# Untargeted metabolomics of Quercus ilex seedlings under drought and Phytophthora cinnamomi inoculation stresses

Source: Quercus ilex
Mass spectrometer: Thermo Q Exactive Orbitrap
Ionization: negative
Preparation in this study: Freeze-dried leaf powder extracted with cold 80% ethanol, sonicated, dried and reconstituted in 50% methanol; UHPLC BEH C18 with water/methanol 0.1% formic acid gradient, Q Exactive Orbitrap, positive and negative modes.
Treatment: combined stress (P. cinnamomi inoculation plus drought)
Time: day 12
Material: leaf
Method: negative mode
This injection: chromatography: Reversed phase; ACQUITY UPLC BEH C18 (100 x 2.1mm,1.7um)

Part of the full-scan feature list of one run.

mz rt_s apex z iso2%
399.0541 226 1.4e6 1 -
108.0217 226 1.3e6 - -
383.0382 227 8.1e6 1 3
576.1268 227 8.0e6 2 -
571.1302 227 5.6e6 1 7
113.9887 227 4.8e6 - -
353.0487 227 2.0e6 1 -
663.1356 227 1.3e6 2 -
725.2081 227 1.3e6 1 -
528.0358 227 9.4e5 2 -
96.1345 227 8.4e5 - -
447.1142 228 5.9e6 1 5
183.0661 228 2.0e6 1 -
751.1514 228 3.3e6 1 -
963.1754 228 2.3e6 1 16
728.1561 228 1.4e6 2 -
96.1364 228 1.4e6 - -
96.1352 228 1.1e6 - -
887.1809 228 7.5e5 1 19
91.0036 229 5.9e6 - -
112.9817 229 1.6e6 - -
863.1822 229 8.5e5 - -
933.0639 229 2.3e6 2 -
371.0981 229 1.0e6 1 -
587.0570 229 9.8e5 2 -
407.0981 229 7.7e5 1 -
624.0755 229 2.4e6 2 -
664.0709 229 1.8e6 2 -
183.0297 229 9.1e5 1 -
739.1876 230 2.0e6 1 12
161.0818 230 9.2e6 1 -
609.0885 230 8.4e5 1 -
652.0584 230 2.2e6 2 -
614.0608 230 1.8e6 2 -
313.0564 230 1.2e6 1 -
584.1247 230 2.6e6 2 -
113.9887 231 5.1e6 - -
769.1472 231 9.9e5 2 -
174.9559 231 8.6e5 - -
194.9464 231 7.5e5 - -
164.9569 231 1.2e6 - -
652.1327 231 1.1e6 2 -
595.1098 231 7.5e5 2 -
401.1087 232 2.3e6 1 -
721.1382 232 1.1e6 1 -
309.1190 232 2.0e6 1 -
467.0360 232 7.9e5 2 -
78.9590 232 1.9e6 - -
222.0771 232 1.0e6 1 -
882.1971 232 8.7e5 - -
389.0879 232 8.3e5 1 -
725.1724 233 9.2e6 1 10
316.0327 233 3.3e6 2 -
357.0825 233 1.1e6 1 34
393.0496 233 5.1e6 1 3
864.1904 233 2.0e6 2 -
707.1615 233 1.4e6 1 -
241.0717 233 1.1e6 1 -
210.0407 234 1.3e6 1 -
611.0679 234 8.6e5 2 -
723.1565 234 3.6e6 1 -
305.0665 234 2.1e6 1 -
678.0676 234 8.7e5 2 -
660.1297 234 8.7e5 2 -
963.1755 234 8.3e5 1 -
591.1143 234 6.0e6 1 -
508.1007 235 2.0e6 2 -
849.2035 235 1.1e6 1 17
389.1088 235 1.0e6 - -
457.1926 235 1.0e6 1 -
1035.1650 235 9.0e5 2 -
859.0738 235 8.1e5 2 -
651.0510 235 3.2e6 2 -
613.0535 235 2.5e6 2 -
601.0547 235 1.5e6 2 -
300.1087 235 4.0e6 1 -
346.1140 235 1.2e6 1 -
577.6320 235 8.6e5 - -
277.0715 235 7.6e5 - -
407.0651 236 1.1e6 - -
747.1009 236 8.1e6 2 -
881.1933 236 2.1e6 - -
109.0289 236 1.3e6 - -
721.6669 236 1.1e6 2 -
419.0982 236 5.3e6 1 6
100.9335 236 3.6e6 - -
892.1402 236 2.7e6 2 -
483.0782 236 1.3e6 - -
407.0978 236 8.9e5 1 -
411.1298 236 7.4e5 - -
110.9756 237 3.1e6 - -
1017.2101 237 2.2e6 1 25
453.0673 237 1.5e6 1 -
96.9600 237 9.5e5 - -
132.9233 237 2.0e6 - -
121.0290 237 9.2e5 - -
125.0239 237 3.5e6 - -
112.9877 237 3.1e6 - -
112.9896 237 2.3e6 - -
130.9440 237 1.8e6 - -
481.1341 237 1.6e6 1 -
313.0919 237 1.3e6 - -
290.0882 237 1.7e6 - -
291.4073 237 1.5e6 - -
205.0503 237 1.3e6 - -
615.1278 237 9.2e5 - -
587.1367 237 8.9e5 - -
371.0983 237 8.4e5 - -
245.0816 238 8.4e6 1 -
72.2693 238 5.3e6 - -
109.0291 238 4.2e6 1 -
123.0447 238 2.9e6 - -
290.0580 238 1.9e6 - -
144.7899 238 1.7e6 - -
221.0816 238 1.6e6 - -
401.0548 238 1.6e6 - -
203.0712 238 1.5e6 - -
179.0348 238 1.5e6 - -
159.0448 238 1.0e6 - -
83.0136 238 8.1e5 - -
150.0318 238 7.9e5 - -
385.0326 238 3.9e6 1 -
635.0883 238 3.5e6 - -
286.7534 238 2.2e6 - -
291.4181 238 2.0e6 - -
121.0292 238 1.5e6 - -
689.1503 238 1.4e6 - -
164.0113 238 1.1e6 - -
288.3913 238 9.8e5 - -
381.1759 238 9.2e5 - -
301.1035 238 9.2e5 - -
187.0398 238 8.2e5 - -
161.0242 238 8.1e5 - -
150.0557 238 7.5e5 - -
869.2295 238 6.6e6 1 19
133.0141 238 1.6e6 - -
677.1266 238 1.2e6 1 -
114.9339 238 1.2e6 - -
152.0433 238 1.0e6 - -
286.7007 238 7.6e5 - -
291.4122 239 2.0e6 - -
286.7588 239 2.0e6 - -
286.7684 239 1.1e6 - -
197.0453 239 8.7e5 - -
407.0072 239 4.6e6 1 -
323.0327 239 2.4e6 1 -
165.0190 239 2.3e6 - -
191.0196 239 2.1e6 - -
149.0241 239 1.7e6 - -
115.9205 239 1.6e6 - -
144.9233 239 1.3e6 - -
636.0920 239 1.2e6 1 -
421.0233 239 1.0e6 - -
594.1339 239 8.3e5 - -
388.9965 239 7.9e5 - -
435.0924 239 7.8e5 - -
163.0397 239 8.3e6 1 -
465.1038 239 5.0e6 1 -
110.9756 239 3.9e6 - -
463.0879 239 3.4e6 1 -
119.0500 239 3.1e6 1 -
204.0300 239 2.7e6 1 -
451.1241 239 2.3e6 1 -
625.1556 239 2.2e6 1 -
132.9233 239 2.2e6 - -
117.9286 239 2.1e6 - -
783.5701 239 8.5e5 - -
891.1327 240 2.1e6 2 -
203.0560 240 9.0e5 - -
437.0180 240 9.7e5 1 -
435.0696 240 5.7e6 1 -
746.0939 240 4.3e6 2 -
405.0804 240 2.0e6 1 -
849.2035 240 1.4e6 1 -
453.0672 240 1.4e6 1 -
333.0612 240 1.3e6 - -
675.1920 240 1.0e6 1 -
196.8947 240 1.0e6 - -
783.0684 240 8.3e5 - -
345.1187 241 2.4e6 1 -
756.1067 241 2.0e6 2 -
667.1879 241 8.9e5 1 -
183.0297 242 2.0e6 1 -
209.0454 242 1.4e6 - -
745.1404 242 7.6e5 1 -
425.1452 242 2.5e6 1 -
219.1236 242 2.1e6 1 -
584.6263 242 1.6e6 2 -
728.1580 242 1.2e6 2 -
495.0781 242 1.5e6 1 -
112.9816 242 1.5e6 - -
748.1092 242 5.1e6 2 -
677.1271 243 1.3e6 1 -
612.0755 243 8.2e6 2 -
633.0732 243 2.7e6 1 -
584.1246 243 2.6e6 - -
659.1174 243 1.2e6 - -
455.1559 243 1.1e6 1 19
211.0611 244 8.8e5 - -
371.1344 244 8.2e5 1 -
91.0036 244 6.3e6 - -
389.1087 244 8.7e5 1 -
483.0780 244 2.0e6 1 -
423.0932 245 4.1e6 1 4
78.9590 245 2.2e6 - -
453.0674 245 1.1e6 1 -
508.1007 245 2.9e6 2 -
1017.2098 245 1.8e6 1 20
691.1067 246 9.7e5 1 -
481.0988 246 3.1e6 1 -
652.1328 247 4.0e6 2 -
709.0785 247 3.6e6 2 -
607.1458 247 2.9e6 1 9
395.1345 247 1.5e6 1 -
198.9363 247 8.8e5 - -
167.0349 247 1.6e6 1 -
235.9260 247 1.1e6 - -
194.9464 247 9.7e5 - -
527.1404 248 5.0e6 1 6
451.2185 248 3.6e6 1 5
167.0712 248 1.7e6 1 -
748.1097 248 4.1e6 2 -
625.1161 248 1.8e6 2 -
465.1037 248 1.7e6 1 -
881.1935 248 3.8e6 1 16
577.6320 248 1.4e6 - -
165.0556 248 1.0e6 - -
164.9569 249 2.1e6 - -
489.1979 249 9.5e5 1 -
313.0564 249 9.3e5 1 -
720.1589 249 4.5e6 2 -
293.0303 249 2.1e6 1 -
677.2082 249 7.7e5 1 -
78.9590 250 2.1e6 - -
785.0843 250 2.2e6 1 10
287.0561 250 5.8e6 1 2
413.1664 250 1.5e6 1 -
285.0401 250 9.1e5 1 -
303.0509 250 3.2e6 1 -
421.1136 250 1.7e6 1 -
447.1144 250 7.7e5 1 -
591.1143 251 2.8e6 1 -
675.1116 251 3.8e6 1 10
329.0876 251 2.1e6 1 -
645.1223 251 1.3e6 1 -
375.0930 251 1.2e6 1 -
745.1405 251 1.2e6 1 14
499.0862 251 1.1e6 1 -
427.0644 251 8.6e5 - -
575.1194 251 1.2e6 - -
347.0769 251 1.0e6 1 -
691.1280 251 9.0e5 1 -
113.9887 252 4.9e6 - -
859.0740 252 8.8e5 2 -
581.0911 252 2.1e6 1 -
597.1070 252 1.6e6 1 -
519.0902 252 1.0e6 1 28
297.0249 252 8.7e5 - -
78.9590 253 2.1e6 - -
542.0336 253 2.1e6 1 -
796.6661 253 1.2e6 - -
339.0717 253 8.5e5 1 -
189.0768 253 7.4e5 - -
437.1088 253 4.5e6 1 4
551.0390 253 3.0e6 2 -
483.0782 253 4.0e6 1 -
144.0453 254 2.5e6 - -
181.0506 254 2.0e6 1 -
188.0352 254 8.4e6 1 -
348.1298 254 6.9e6 1 3
633.0731 254 4.9e6 2 -
457.1715 254 1.3e6 1 -
321.1188 255 1.7e6 1 -
594.0651 255 1.3e6 2 -
652.0591 255 8.3e5 2 -
377.0875 255 3.7e6 1 4
469.0986 255 8.8e5 1 -
325.0927 255 3.2e6 1 -
405.0859 255 2.1e6 1 -
865.6988 255 1.1e6 1 -
911.2041 255 9.2e5 1 15
647.1980 256 2.1e6 1 8
963.1752 256 1.3e6 1 20
307.0093 256 7.8e5 1 -
121.0294 256 3.1e6 1 -
864.1902 256 1.4e6 - -
431.1555 256 9.9e5 1 -
746.0939 256 8.5e5 2 -
584.1062 256 3.7e6 2 -
403.1243 256 3.0e6 1 -
652.1326 256 2.6e6 2 -
593.1299 257 1.3e6 1 8
285.1343 257 5.7e6 1 -
860.0817 257 2.6e6 2 -
485.0913 257 1.5e6 1 -
447.1871 257 1.2e6 1 -
219.1236 257 1.2e6 - -
436.0881 257 9.5e5 1 -
677.2083 257 7.6e5 1 -
542.0336 258 2.1e6 2 -
515.0803 258 1.3e6 1 -
796.1644 258 1.3e6 1 -
177.0192 258 1.2e6 - -
868.2102 258 9.6e5 1 -
469.1713 258 1.5e6 1 -
747.1009 258 1.1e6 2 -
689.1507 258 9.2e5 1 -
508.1006 259 9.0e5 2 -
568.1297 259 8.9e5 2 -
175.0610 259 8.1e5 - -
382.1142 259 2.3e6 1 -
112.9817 259 1.7e6 - -
395.1920 259 1.5e6 1 -
527.1402 260 2.7e6 1 5
165.0191 260 1.5e6 - -
567.0965 260 2.1e6 1 7
511.1088 260 1.2e6 1 -
551.0807 261 2.2e6 1 -
827.1231 261 2.0e6 1 16
557.1508 261 1.0e6 1 -
445.1351 261 9.4e5 1 -
797.1336 261 7.8e5 1 -
822.0998 261 1.2e6 2 -
489.0806 261 1.0e6 1 30
467.0360 261 6.2e6 2 -
935.0795 261 1.0e6 1 18
81.0176 261 8.7e5 - -
392.0384 262 6.4e6 2 -
358.1294 262 1.3e6 1 -
541.1692 262 1.2e6 1 -
177.0192 262 1.1e6 - -
511.1792 262 9.7e5 1 -
153.0192 262 6.0e6 1 -
113.9887 262 5.0e6 - -
179.0349 263 3.8e6 1 -
579.1505 263 9.2e6 1 8
647.1980 263 5.4e6 1 8
860.0817 263 4.3e6 2 -
175.0974 263 1.3e6 1 -
385.0563 263 1.2e6 1 -
650.0728 263 1.1e6 2 -
745.1405 263 8.3e5 1 -
523.1664 263 1.3e6 1 -
677.2080 263 1.1e6 1 -
425.1453 263 1.0e6 1 -
495.1145 264 1.1e6 1 -
299.0406 264 9.6e5 1 -
449.1088 264 3.2e6 1 -
535.0857 264 1.3e6 1 -
435.0931 264 8.7e5 - -
409.0597 265 2.0e6 1 -
391.1244 265 1.9e6 1 -
1017.2097 265 1.1e6 1 18
954.0977 265 3.8e6 2 -
175.0610 265 7.8e5 - -
483.1142 266 3.8e6 1 5
453.0673 266 3.4e6 1 5
784.0763 266 3.2e6 2 -
453.1190 266 2.0e6 1 -
457.0776 266 1.2e6 1 -
652.1326 266 2.8e6 2 -
307.0094 266 1.7e6 1 -
686.0651 266 1.2e6 2 -
785.0836 266 4.6e6 2 -
247.0246 266 2.9e6 1 -
417.1405 266 1.3e6 1 -
288.9990 266 8.6e5 - -
245.0090 266 8.4e5 - -
325.0926 266 4.5e6 1 -
384.1450 266 2.2e6 1 -
709.0785 267 7.9e6 2 -
827.1229 267 1.1e6 1 11
358.1295 267 1.1e6 1 -
415.1244 267 5.9e6 1 -
861.0895 267 5.4e6 2 -
429.1035 267 3.3e6 1 -
677.2081 267 1.2e6 1 -
355.1032 268 3.5e6 1 -
481.1351 268 9.4e5 1 -
892.1414 268 7.5e5 2 -
436.0882 268 1.8e6 1 -
447.1871 268 9.9e5 1 -
347.0769 268 4.5e6 1 3
597.1067 268 1.3e6 2 -
508.1006 269 3.3e6 2 -
593.1299 269 2.1e6 1 -
1017.2095 269 1.5e6 1 21
259.0722 269 1.4e6 1 -
523.1665 269 1.3e6 1 -
261.0879 269 1.0e6 1 -
395.1344 269 8.6e5 1 -
437.1087 270 2.2e6 1 -
503.1771 270 2.6e6 1 -
112.9820 270 1.8e6 - -
601.0544 270 1.0e6 2 -
587.0574 270 9.7e5 2 -
469.0048 270 2.0e6 1 -
407.0981 271 4.0e6 1 4
431.1192 271 1.1e6 1 -
645.1222 271 4.5e6 1 9
